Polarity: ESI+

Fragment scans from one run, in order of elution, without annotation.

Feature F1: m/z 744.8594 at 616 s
-----
200.9529 / 1.000
336.9313 / 0.830
361.3306 / 0.476
226.9556 / 0.423
184.0778 / 0.415
265.9677 / 0.411
481.5691 / 0.328
270.9792 / 0.317
149.0669 / 0.279
404.9218 / 0.268
266.9692 / 0.264
129.9906 / 0.257
676.4880 / 0.253
158.9673 / 0.245
207.0985 / 0.230
268.9662 / 0.226
405.9084 / 0.226
335.9652 / 0.219
388.8541 / 0.215
472.9047 / 0.215
473.8179 / 0.211
207.1358 / 0.208
707.2086 / 0.208
225.0451 / 0.196
455.3264 / 0.196
613.3661 / 0.196
106.9491 / 0.189
514.8766 / 0.189
329.1567 / 0.185
407.3250 / 0.185
197.9762 / 0.181
401.9526 / 0.181
447.9124 / 0.181
487.9665 / 0.181
411.1861 / 0.177
227.9714 / 0.174
-----

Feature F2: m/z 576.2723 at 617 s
-----
535.2442 / 1.000
536.2510 / 0.415
538.2464 / 0.311
371.1759 / 0.307
537.2520 / 0.300
265.9641 / 0.281
493.2872 / 0.256
489.3523 / 0.252
538.2896 / 0.244
129.9893 / 0.230
227.8332 / 0.230
159.9701 / 0.226
107.9682 / 0.222
174.9554 / 0.200
291.1261 / 0.200
475.8171 / 0.200
303.9888 / 0.196
324.8812 / 0.196
221.1539 / 0.193
293.1705 / 0.193
434.9007 / 0.193
362.9473 / 0.189
519.2309 / 0.189
536.5918 / 0.185
193.0868 / 0.182
505.8800 / 0.178
573.3149 / 0.178
218.9221 / 0.167
573.4341 / 0.163
158.9623 / 0.159
363.1714 / 0.159
367.8247 / 0.159
305.1558 / 0.156
521.2000 / 0.156
573.0052 / 0.152
239.1327 / 0.148
-----

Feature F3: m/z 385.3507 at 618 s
-----
109.0657 / 1.000
135.1184 / 0.769
149.1325 / 0.680
97.0655 / 0.654
367.3359 / 0.603
121.1022 / 0.590
177.1334 / 0.494
110.0719 / 0.481
145.1110 / 0.474
195.0663 / 0.423
123.0818 / 0.410
122.1030 / 0.391
98.0671 / 0.372
147.1209 / 0.365
119.0913 / 0.359
134.1126 / 0.353
173.1358 / 0.353
217.1618 / 0.346
289.2945 / 0.346
368.3401 / 0.333
232.0612 / 0.308
163.1168 / 0.301
185.1301 / 0.301
177.1630 / 0.289
163.1498 / 0.282
385.3493 / 0.276
322.2500 / 0.269
191.1778 / 0.263
353.1044 / 0.256
124.0503 / 0.250
315.3069 / 0.244
319.1707 / 0.244
326.2997 / 0.244
174.1324 / 0.237
338.3112 / 0.224
299.2777 / 0.218
-----

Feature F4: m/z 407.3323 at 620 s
-----
135.0049 / 1.000
96.0906 / 0.392
405.2030 / 0.392
255.1304 / 0.359
158.9648 / 0.340
195.0997 / 0.320
121.0672 / 0.307
130.9646 / 0.235
381.9349 / 0.235
347.1907 / 0.216
366.9092 / 0.209
184.0794 / 0.203
403.0865 / 0.196
382.9312 / 0.190
277.1415 / 0.137
403.9541 / 0.085
345.2762 / 0.078
-----

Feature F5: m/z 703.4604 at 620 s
-----
226.9540 / 1.000
703.4600 / 0.559
362.9310 / 0.176
227.9553 / 0.089
158.9661 / 0.085
129.9893 / 0.051
415.8604 / 0.051
674.8532 / 0.051
701.3754 / 0.051
200.9500 / 0.048
434.8758 / 0.048
363.9426 / 0.044
575.8433 / 0.044
595.3231 / 0.044
135.0037 / 0.044
498.9123 / 0.043
294.9393 / 0.042
318.2540 / 0.042
152.9111 / 0.041
228.9641 / 0.041
431.9123 / 0.041
476.8769 / 0.040
-----

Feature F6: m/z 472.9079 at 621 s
-----
200.9594 / 1.000
417.2983 / 0.309
438.0357 / 0.286
135.0045 / 0.282
167.0675 / 0.273
158.9648 / 0.255
130.9896 / 0.232
270.9806 / 0.232
345.2392 / 0.227
129.9916 / 0.223
345.2688 / 0.214
294.9383 / 0.209
305.2079 / 0.209
470.3111 / 0.200
471.3386 / 0.200
192.1145 / 0.186
271.1575 / 0.186
136.0115 / 0.155
178.0966 / 0.155
279.1263 / 0.141
431.3346 / 0.132
357.3730 / 0.100
338.8459 / 0.073
-----

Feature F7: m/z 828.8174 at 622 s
-----
226.9502 / 1.000
184.0864 / 0.478
150.1264 / 0.426
217.9456 / 0.312
158.9724 / 0.272
336.9290 / 0.259
362.9218 / 0.259
669.8425 / 0.254
208.0017 / 0.241
218.9251 / 0.241
826.5428 / 0.232
135.0060 / 0.228
406.9435 / 0.224
547.3730 / 0.215
635.3000 / 0.211
508.8503 / 0.206
375.1588 / 0.202
244.9816 / 0.197
488.9117 / 0.197
570.9062 / 0.197
422.8887 / 0.193
430.9205 / 0.193
500.9102 / 0.193
556.8612 / 0.193
628.2867 / 0.193
707.7644 / 0.193
516.8248 / 0.189
653.3087 / 0.189
538.8069 / 0.184
699.7659 / 0.184
621.8483 / 0.180
634.8035 / 0.180
417.9368 / 0.175
472.8913 / 0.175
555.4813 / 0.175
644.8009 / 0.175
-----

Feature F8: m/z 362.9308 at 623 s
-----
158.9658 / 1.000
226.9516 / 0.337
90.9826 / 0.254
233.1174 / 0.254
150.1233 / 0.194
232.0612 / 0.186
227.9534 / 0.183
257.1657 / 0.163
242.0623 / 0.159
277.1846 / 0.147
303.2363 / 0.139
230.0525 / 0.079
223.0641 / 0.067
-----

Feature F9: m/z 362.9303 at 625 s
-----
158.9647 / 1.000
90.9757 / 0.616
242.0543 / 0.476
240.0692 / 0.427
361.2095 / 0.378
174.1271 / 0.366
226.9568 / 0.360
231.0739 / 0.329
247.0199 / 0.293
278.9202 / 0.262
230.0533 / 0.250
257.1594 / 0.226
232.0642 / 0.195
323.1223 / 0.165
109.0982 / 0.146
305.2219 / 0.140
359.2868 / 0.134
-----

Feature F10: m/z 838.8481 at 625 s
-----
362.9314 / 1.000
226.9547 / 0.785
430.9207 / 0.722
498.9056 / 0.476
431.9135 / 0.343
227.9444 / 0.323
158.9616 / 0.289
566.8919 / 0.289
699.4869 / 0.224
432.9161 / 0.221
129.9871 / 0.201
667.3055 / 0.193
683.2234 / 0.178
408.0845 / 0.167
294.9489 / 0.147
352.9249 / 0.142
680.6976 / 0.142
704.7656 / 0.142
770.6134 / 0.142
633.3352 / 0.133
293.1330 / 0.130
434.8841 / 0.130
750.7821 / 0.130
665.2302 / 0.127
685.8843 / 0.127
228.9460 / 0.125
243.9423 / 0.125
634.8938 / 0.125
584.8374 / 0.122
631.1234 / 0.119
748.7712 / 0.119
363.9358 / 0.116
632.4641 / 0.116
135.0037 / 0.113
595.8768 / 0.113
684.7797 / 0.113
-----

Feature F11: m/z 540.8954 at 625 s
-----
200.9551 / 1.000
226.9522 / 0.425
538.5905 / 0.388
135.0048 / 0.266
158.9632 / 0.244
537.5837 / 0.178
159.9651 / 0.176
202.9608 / 0.159
254.3046 / 0.150
322.8576 / 0.150
129.9891 / 0.147
132.9857 / 0.145
276.9328 / 0.145
123.0460 / 0.113
263.1975 / 0.105
345.2355 / 0.105
191.0870 / 0.102
450.2109 / 0.102
506.8608 / 0.094
538.1696 / 0.091
482.2637 / 0.085
202.1310 / 0.074
375.9378 / 0.071
201.2378 / 0.057
203.0516 / 0.045
-----

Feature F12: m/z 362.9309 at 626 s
-----
158.9661 / 1.000
159.9676 / 0.419
233.0597 / 0.359
232.0764 / 0.310
231.0618 / 0.283
230.0674 / 0.239
263.1233 / 0.223
226.9503 / 0.212
300.2046 / 0.185
240.0538 / 0.174
361.1528 / 0.158
90.9751 / 0.152
307.1093 / 0.152
361.3722 / 0.147
359.8529 / 0.082
160.0557 / 0.065
282.8727 / 0.060
-----

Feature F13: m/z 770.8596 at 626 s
-----
226.9545 / 1.000
362.9306 / 0.533
294.9415 / 0.186
430.9164 / 0.145
304.9820 / 0.098
376.9147 / 0.083
433.3789 / 0.081
197.9790 / 0.078
184.0718 / 0.077
150.1331 / 0.076
364.1658 / 0.074
436.8120 / 0.074
417.9369 / 0.073
227.9588 / 0.072
165.0926 / 0.071
413.2751 / 0.067
687.7462 / 0.067
615.2850 / 0.065
265.9621 / 0.064
709.5339 / 0.064
704.5490 / 0.063
185.0230 / 0.062
158.9661 / 0.059
543.2323 / 0.059
699.4853 / 0.059
146.9797 / 0.058
181.0783 / 0.058
235.1259 / 0.058
432.9191 / 0.058
703.6565 / 0.058
353.0894 / 0.057
431.9341 / 0.057
518.8809 / 0.057
363.9355 / 0.055
631.1234 / 0.055
236.1660 / 0.054
-----

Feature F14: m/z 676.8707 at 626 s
-----
336.9329 / 1.000
200.9563 / 0.777
270.9813 / 0.670
158.9614 / 0.411
226.9548 / 0.371
436.1508 / 0.360
404.9134 / 0.350
406.3175 / 0.340
231.1405 / 0.310
628.8755 / 0.310
313.0035 / 0.305
480.8502 / 0.300
229.0153 / 0.294
675.3549 / 0.289
201.9621 / 0.274
217.1208 / 0.274
233.1752 / 0.264
285.2543 / 0.264
472.2034 / 0.254
515.8389 / 0.254
583.1877 / 0.254
318.9041 / 0.249
349.1700 / 0.249
197.9790 / 0.244
498.8234 / 0.239
565.9384 / 0.239
341.1762 / 0.234
614.8234 / 0.234
265.9602 / 0.228
263.1297 / 0.223
509.1440 / 0.223
572.4861 / 0.223
615.3985 / 0.223
267.1578 / 0.213
310.9296 / 0.213
471.3302 / 0.213
-----

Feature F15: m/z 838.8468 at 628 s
-----
430.9183 / 1.000
362.9343 / 0.942
226.9533 / 0.659
294.9422 / 0.385
498.9078 / 0.262
834.5881 / 0.163
566.8885 / 0.151
362.9856 / 0.147
389.2074 / 0.144
672.7765 / 0.139
305.1662 / 0.137
363.9323 / 0.137
341.3122 / 0.132
351.9274 / 0.132
432.9104 / 0.130
244.9380 / 0.125
236.9894 / 0.123
502.1270 / 0.123
706.7800 / 0.123
522.8051 / 0.120
706.7377 / 0.120
150.9829 / 0.118
472.8870 / 0.115
796.8205 / 0.113
158.9699 / 0.111
659.7748 / 0.111
699.5055 / 0.111
750.7657 / 0.111
772.4763 / 0.108
429.1591 / 0.106
476.9508 / 0.106
640.7845 / 0.106
699.5816 / 0.103
568.9725 / 0.101
498.8412 / 0.099
703.6301 / 0.099
-----

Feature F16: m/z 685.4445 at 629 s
-----
226.9579 / 1.000
150.1274 / 0.527
465.2278 / 0.473
685.4449 / 0.462
129.9893 / 0.414
158.9676 / 0.376
417.9084 / 0.365
434.8867 / 0.349
333.9547 / 0.344
135.0060 / 0.333
362.9439 / 0.328
494.5699 / 0.328
683.5460 / 0.301
90.9769 / 0.296
663.8502 / 0.285
394.0714 / 0.274
412.8464 / 0.269
547.8574 / 0.269
683.4561 / 0.269
216.9155 / 0.263
568.9583 / 0.263
647.3606 / 0.258
628.2618 / 0.253
301.1467 / 0.247
488.9121 / 0.247
539.3059 / 0.242
502.8809 / 0.237
683.5044 / 0.237
265.9621 / 0.231
547.4988 / 0.226
552.8812 / 0.226
621.4464 / 0.226
683.3888 / 0.226
619.5378 / 0.215
682.6097 / 0.215
420.9898 / 0.210
-----

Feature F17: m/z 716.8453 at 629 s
-----
226.9517 / 1.000
158.9648 / 0.442
534.8644 / 0.417
294.9371 / 0.382
242.9297 / 0.327
243.9455 / 0.327
310.9361 / 0.317
484.8764 / 0.312
682.9166 / 0.286
198.0854 / 0.281
379.9267 / 0.281
309.9921 / 0.276
447.9082 / 0.276
534.9656 / 0.271
378.3495 / 0.266
455.1948 / 0.261
336.9305 / 0.246
325.1718 / 0.241
376.8994 / 0.241
443.9242 / 0.241
311.0208 / 0.226
448.9534 / 0.226
430.9237 / 0.221
433.2504 / 0.221
468.8836 / 0.221
638.8817 / 0.221
270.9740 / 0.216
497.2822 / 0.216
265.9653 / 0.211
376.9341 / 0.211
470.8292 / 0.211
602.8442 / 0.206
608.7811 / 0.206
692.8077 / 0.206
398.8780 / 0.201
184.8876 / 0.196
-----

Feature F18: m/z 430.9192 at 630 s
-----
158.9646 / 1.000
226.9544 / 0.191
150.1237 / 0.111
194.1169 / 0.106
140.9671 / 0.104
161.9978 / 0.097
373.1877 / 0.097
121.1022 / 0.083
191.1063 / 0.083
125.1299 / 0.081
229.9529 / 0.079
159.9670 / 0.069
124.1257 / 0.068
175.1528 / 0.066
236.2455 / 0.066
345.2022 / 0.066
158.9272 / 0.061
428.3473 / 0.061
294.9348 / 0.058
90.9743 / 0.054
105.0782 / 0.054
176.9776 / 0.048
311.3052 / 0.046
309.3664 / 0.043
-----

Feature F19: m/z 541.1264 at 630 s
-----
200.9568 / 1.000
541.1264 / 0.804
135.0032 / 0.347
201.9557 / 0.231
158.9679 / 0.196
538.5930 / 0.163
301.0327 / 0.143
226.9556 / 0.141
90.9769 / 0.138
268.3041 / 0.132
537.5788 / 0.132
123.0438 / 0.125
434.2369 / 0.123
521.5817 / 0.121
271.9938 / 0.116
301.0569 / 0.114
539.5786 / 0.112
189.0949 / 0.108
130.9965 / 0.105
132.9880 / 0.103
220.0691 / 0.103
363.8658 / 0.103
395.2931 / 0.101
136.0138 / 0.097
273.0978 / 0.094
360.0304 / 0.094
521.2545 / 0.094
270.9829 / 0.090
352.1850 / 0.090
420.8587 / 0.090
320.0887 / 0.088
265.9621 / 0.086
407.2126 / 0.086
462.7927 / 0.077
532.8135 / 0.075
269.0707 / 0.073
-----

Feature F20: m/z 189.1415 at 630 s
-----
134.0979 / 1.000
189.1427 / 0.365
149.1216 / 0.244
133.0913 / 0.218
91.0567 / 0.203
171.0941 / 0.203
150.1233 / 0.192
173.1018 / 0.184
107.0747 / 0.177
148.1159 / 0.170
119.1326 / 0.166
151.1297 / 0.159
135.1009 / 0.148
176.1050 / 0.148
187.1296 / 0.148
159.1004 / 0.144
174.1276 / 0.118
183.8095 / 0.114
173.1201 / 0.070
-----

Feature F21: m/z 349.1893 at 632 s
-----
349.1877 / 1.000
254.2538 / 0.222
347.1462 / 0.206
237.1150 / 0.200
-----

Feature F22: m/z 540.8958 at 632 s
-----
200.9545 / 1.000
135.0033 / 0.417
213.1247 / 0.209
239.1420 / 0.209
164.9341 / 0.203
510.3482 / 0.203
197.9733 / 0.187
265.9588 / 0.184
538.8207 / 0.184
226.9513 / 0.178
487.8346 / 0.178
219.0959 / 0.174
470.2464 / 0.174
539.3447 / 0.174
129.9860 / 0.171
333.9510 / 0.168
140.9553 / 0.165
538.6014 / 0.165
465.2020 / 0.162
269.0152 / 0.156
409.2271 / 0.153
158.9681 / 0.150
340.1880 / 0.150
510.8608 / 0.146
370.8654 / 0.143
538.3358 / 0.137
270.9806 / 0.134
537.5865 / 0.134
158.9448 / 0.125
227.9534 / 0.125
539.2874 / 0.125
492.5476 / 0.118
379.9927 / 0.115
488.4282 / 0.115
538.4282 / 0.115
298.9094 / 0.112
-----

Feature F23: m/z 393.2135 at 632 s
-----
393.2184 / 1.000
303.1046 / 0.528
191.9243 / 0.455
322.8612 / 0.366
366.4176 / 0.333
169.0593 / 0.285
-----

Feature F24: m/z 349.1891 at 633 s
-----
349.1885 / 1.000
121.0847 / 0.309
129.9871 / 0.269
347.2130 / 0.263
333.2059 / 0.251
301.8896 / 0.149
-----

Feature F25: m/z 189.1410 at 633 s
-----
134.0978 / 1.000
149.1194 / 0.359
148.1124 / 0.281
175.1393 / 0.163
171.0889 / 0.141
133.0867 / 0.138
106.9017 / 0.131
145.0774 / 0.128
174.1166 / 0.126
163.1230 / 0.118
135.1031 / 0.116
135.0847 / 0.111
146.1004 / 0.111
106.9161 / 0.108
161.1124 / 0.108
189.1387 / 0.106
128.0610 / 0.098
143.0708 / 0.083
148.1305 / 0.078
173.1201 / 0.060
-----

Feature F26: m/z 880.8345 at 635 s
-----
469.9355 / 1.000
226.9539 / 0.898
270.9838 / 0.830
401.9410 / 0.466
608.8885 / 0.413
404.9107 / 0.388
474.9331 / 0.374
132.9926 / 0.350
158.9708 / 0.306
336.9385 / 0.306
464.9402 / 0.306
692.8758 / 0.306
265.9605 / 0.286
676.4880 / 0.281
333.9565 / 0.277
878.6845 / 0.272
743.6012 / 0.267
311.1437 / 0.257
640.2859 / 0.257
723.2715 / 0.257
285.1534 / 0.252
720.7475 / 0.248
724.4549 / 0.248
179.1046 / 0.243
540.8912 / 0.243
645.8019 / 0.243
489.2158 / 0.238
638.8062 / 0.238
473.9129 / 0.233
544.9917 / 0.233
509.1440 / 0.228
362.9284 / 0.223
378.9164 / 0.223
447.9040 / 0.223
643.7906 / 0.219
200.9528 / 0.214
-----

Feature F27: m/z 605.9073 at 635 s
-----
200.9552 / 1.000
158.9657 / 0.622
226.9575 / 0.536
197.9740 / 0.521
265.9682 / 0.514
129.9917 / 0.464
323.2569 / 0.313
336.9289 / 0.313
180.0861 / 0.241
514.9218 / 0.234
249.1626 / 0.223
472.3505 / 0.212
530.8400 / 0.212
588.8148 / 0.194
589.8052 / 0.194
329.2579 / 0.191
404.9153 / 0.191
284.3072 / 0.187
362.9174 / 0.183
546.8145 / 0.183
123.0769 / 0.180
505.8621 / 0.180
221.0859 / 0.173
268.9336 / 0.173
474.7931 / 0.169
505.1775 / 0.169
136.9578 / 0.162
398.8623 / 0.162
146.1076 / 0.158
165.0619 / 0.158
252.9227 / 0.155
378.2644 / 0.155
542.8705 / 0.155
579.7565 / 0.155
603.4078 / 0.155
603.4480 / 0.155
-----

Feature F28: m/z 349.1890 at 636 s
-----
349.1860 / 1.000
230.0676 / 0.239
267.0732 / 0.200
144.0103 / 0.196
204.8706 / 0.188
241.1713 / 0.188
347.3539 / 0.184
218.0514 / 0.153
333.1696 / 0.086
-----

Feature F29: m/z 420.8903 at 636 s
-----
216.9241 / 1.000
158.9636 / 0.846
226.9526 / 0.569
262.1364 / 0.508
90.9769 / 0.485
130.9942 / 0.461
330.8885 / 0.461
419.2235 / 0.461
163.9388 / 0.408
285.1097 / 0.400
148.9333 / 0.392
227.9594 / 0.377
240.9211 / 0.377
419.3743 / 0.377
210.0821 / 0.354
419.2520 / 0.354
363.2397 / 0.338
348.8986 / 0.315
312.8803 / 0.308
347.1833 / 0.277
377.9742 / 0.269
353.2652 / 0.261
361.2889 / 0.261
419.2977 / 0.261
218.9251 / 0.254
238.0476 / 0.254
405.2231 / 0.246
419.0972 / 0.231
307.8456 / 0.192
365.4240 / 0.138
-----

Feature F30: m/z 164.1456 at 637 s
-----
135.1055 / 1.000
134.0969 / 0.572
149.1229 / 0.352
120.0825 / 0.298
148.1120 / 0.187
164.1438 / 0.163
136.1109 / 0.137
119.0776 / 0.113
107.0722 / 0.088
121.0934 / 0.084
117.0635 / 0.080
108.0841 / 0.078
115.0551 / 0.077
91.0529 / 0.076
122.0872 / 0.076
133.0752 / 0.071
147.0883 / 0.070
93.0674 / 0.067
103.0541 / 0.064
148.0772 / 0.060
134.9760 / 0.059
132.0829 / 0.057
-----

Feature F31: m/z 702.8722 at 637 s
-----
226.9541 / 1.000
362.9318 / 0.225
430.9257 / 0.154
294.9422 / 0.126
158.9669 / 0.111
295.9508 / 0.056
571.8815 / 0.050
364.9410 / 0.049
452.0666 / 0.048
227.9564 / 0.047
375.9417 / 0.046
631.3784 / 0.045
90.9751 / 0.042
265.9718 / 0.042
526.8492 / 0.042
300.8911 / 0.041
-----

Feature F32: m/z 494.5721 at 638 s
-----
494.5710 / 1.000
159.9651 / 0.163
220.9764 / 0.137
174.9632 / 0.135
242.9194 / 0.132
270.9740 / 0.130
160.9735 / 0.128
287.8821 / 0.128
135.0037 / 0.125
348.2595 / 0.121
357.1511 / 0.118
158.9671 / 0.111
226.9569 / 0.106
198.9631 / 0.102
242.2945 / 0.102
262.9167 / 0.102
417.0829 / 0.097
382.3123 / 0.095
172.1134 / 0.092
241.9229 / 0.090
257.2775 / 0.090
334.8864 / 0.090
226.1600 / 0.087
490.5373 / 0.087
492.5316 / 0.085
433.4120 / 0.083
289.1227 / 0.080
231.0679 / 0.078
492.3196 / 0.040
254.0285 / 0.038
285.0325 / 0.038
290.2778 / 0.028
244.1693 / 0.014
-----

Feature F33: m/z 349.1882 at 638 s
-----
349.1872 / 1.000
52.9741 / 0.326
249.1138 / 0.299
216.9243 / 0.252
203.0658 / 0.238
218.1572 / 0.204
-----

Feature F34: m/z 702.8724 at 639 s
-----
226.9545 / 1.000
362.9300 / 0.270
294.9421 / 0.186
363.9361 / 0.076
158.9663 / 0.072
270.9989 / 0.069
129.9961 / 0.063
227.9548 / 0.063
699.9764 / 0.058
458.8537 / 0.057
349.1700 / 0.055
268.9401 / 0.050
659.0133 / 0.050
143.1089 / 0.049
135.0107 / 0.046
318.1688 / 0.046
378.9188 / 0.046
551.8194 / 0.046
635.3602 / 0.046
419.2194 / 0.045
544.8802 / 0.045
193.0757 / 0.044
233.2299 / 0.044
292.9047 / 0.044
336.9363 / 0.044
295.9508 / 0.043
307.1720 / 0.043
364.9258 / 0.043
296.9926 / 0.042
430.9230 / 0.041
522.7960 / 0.041
-----

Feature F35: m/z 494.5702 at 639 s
-----
494.5711 / 1.000
158.9666 / 0.211
385.1738 / 0.082
162.9389 / 0.074
135.0031 / 0.072
207.1043 / 0.072
387.1684 / 0.072
242.2848 / 0.071
301.2192 / 0.067
245.0719 / 0.065
477.3246 / 0.064
270.3127 / 0.062
333.1260 / 0.062
337.2615 / 0.062
360.8881 / 0.061
437.8899 / 0.061
355.0180 / 0.057
271.3214 / 0.055
490.8723 / 0.047
490.0085 / 0.038
487.8918 / 0.035
491.4148 / 0.030
357.1210 / 0.027
489.1938 / 0.020
-----

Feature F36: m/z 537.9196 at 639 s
-----
200.9536 / 1.000
129.9868 / 0.293
226.9524 / 0.279
197.9811 / 0.230
106.9573 / 0.213
158.9687 / 0.213
216.9331 / 0.201
335.1924 / 0.184
272.3221 / 0.181
497.2467 / 0.172
356.8728 / 0.170
536.3428 / 0.164
253.1158 / 0.158
399.1923 / 0.155
140.9624 / 0.149
229.1960 / 0.149
473.1943 / 0.135
480.8269 / 0.135
150.0453 / 0.132
230.9287 / 0.132
132.9926 / 0.124
209.0708 / 0.124
227.9594 / 0.124
300.8808 / 0.124
496.9760 / 0.124
308.1949 / 0.118
329.9588 / 0.118
90.9788 / 0.115
162.9440 / 0.103
267.0570 / 0.103
535.3497 / 0.103
498.1880 / 0.098
266.9399 / 0.095
536.3106 / 0.095
265.9664 / 0.078
381.3323 / 0.057
-----

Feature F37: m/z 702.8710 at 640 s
-----
226.9539 / 1.000
362.9305 / 0.338
158.9661 / 0.223
430.9125 / 0.154
502.8720 / 0.111
294.9401 / 0.088
495.3314 / 0.056
228.9679 / 0.053
244.9318 / 0.052
123.0438 / 0.050
539.8006 / 0.049
227.1232 / 0.048
460.9194 / 0.048
516.9288 / 0.048
635.3452 / 0.048
159.9701 / 0.047
700.2661 / 0.047
227.9561 / 0.045
499.1079 / 0.044
347.1870 / 0.042
430.9416 / 0.041
461.9197 / 0.041
505.8621 / 0.041
699.5922 / 0.041
700.4188 / 0.041
129.9916 / 0.040
345.1135 / 0.040
-----

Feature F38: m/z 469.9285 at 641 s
-----
129.9891 / 1.000
158.9677 / 0.484
226.9539 / 0.425
197.9767 / 0.285
107.0849 / 0.281
222.9155 / 0.281
467.2874 / 0.262
468.4054 / 0.262
149.0596 / 0.244
467.2260 / 0.244
186.9799 / 0.235
427.2236 / 0.235
132.9673 / 0.226
443.1320 / 0.222
183.0871 / 0.217
386.2917 / 0.181
200.9524 / 0.172
247.1294 / 0.172
227.9594 / 0.167
265.9621 / 0.154
266.1017 / 0.145
432.3810 / 0.140
467.5486 / 0.109
-----

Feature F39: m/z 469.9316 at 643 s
-----
200.9530 / 1.000
368.1492 / 0.741
268.0270 / 0.602
172.1108 / 0.574
280.1547 / 0.565
312.8818 / 0.565
428.9983 / 0.528
330.8777 / 0.491
212.2395 / 0.463
467.2087 / 0.463
129.9914 / 0.435
158.9660 / 0.435
137.0556 / 0.417
270.0379 / 0.417
277.1084 / 0.417
197.9830 / 0.407
348.9135 / 0.407
401.3065 / 0.398
425.3252 / 0.389
246.8917 / 0.361
467.3009 / 0.361
209.0823 / 0.352
265.9751 / 0.343
313.2113 / 0.324
330.1685 / 0.306
402.8668 / 0.306
467.5573 / 0.306
296.2385 / 0.259
262.9070 / 0.222
268.1443 / 0.204
-----

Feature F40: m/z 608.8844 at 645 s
-----
200.9552 / 1.000
265.9616 / 0.278
270.9798 / 0.223
336.9285 / 0.210
226.9514 / 0.204
135.0055 / 0.190
158.9698 / 0.181
135.0546 / 0.151
588.7875 / 0.130
605.3633 / 0.128
458.8367 / 0.124
132.9696 / 0.120
129.9887 / 0.117
200.8530 / 0.105
283.2679 / 0.103
270.8102 / 0.101
446.9063 / 0.101
606.0588 / 0.099
605.4221 / 0.097
369.1886 / 0.095
355.0705 / 0.093
466.8560 / 0.091
607.3655 / 0.091
452.1766 / 0.089
207.0642 / 0.087
309.1284 / 0.087
343.2231 / 0.087
570.7922 / 0.087
282.3207 / 0.085
470.2076 / 0.085
191.0650 / 0.083
544.2765 / 0.083
255.2353 / 0.080
530.8538 / 0.080
251.1282 / 0.078
545.4657 / 0.078
-----
